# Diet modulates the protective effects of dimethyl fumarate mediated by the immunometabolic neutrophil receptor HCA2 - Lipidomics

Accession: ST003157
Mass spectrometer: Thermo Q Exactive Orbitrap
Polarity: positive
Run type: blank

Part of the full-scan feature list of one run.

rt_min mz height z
22.76 880.942 2.2e4 -
22.78 887.909 3.2e4 -
22.78 489.146 2.4e4 -
22.78 1040.039 2.3e4 -
22.78 1076.992 2.0e4 -
22.78 999.977 1.8e4 -
22.78 954.930 1.7e4 -
22.80 987.997 1.9e4 -
22.83 900.873 3.2e4 -
22.83 743.867 2.4e4 -
22.83 898.883 2.1e4 -
22.83 510.479 2.1e4 -
22.83 1018.974 2.1e4 -
22.83 1047.795 2.0e4 -
22.83 1184.759 1.9e4 -
22.83 1016.028 1.9e4 -
22.83 1169.019 1.9e4 -
22.83 731.901 1.9e4 -
22.83 1100.845 1.8e4 -
22.83 954.758 1.7e4 -
22.85 966.780 2.4e4 -
22.85 843.831 2.1e4 -
22.85 1028.007 1.7e4 -
22.87 790.852 1.7e4 -
22.90 948.817 2.8e4 -
22.90 1010.003 2.2e4 -
22.90 1145.785 2.0e4 -
22.90 1115.785 1.9e4 -
22.90 970.772 1.7e4 -
22.92 656.584 1.8e4 -
22.92 869.904 1.7e4 -
22.92 628.836 1.7e4 -
22.92 650.597 1.6e4 -
22.94 424.363 2.3e4 -
22.94 981.965 2.1e4 -
22.97 925.913 2.6e4 -
22.97 625.121 2.3e4 -
22.97 333.146 2.2e4 -
22.97 474.941 2.2e4 -
22.97 1016.805 2.0e4 -
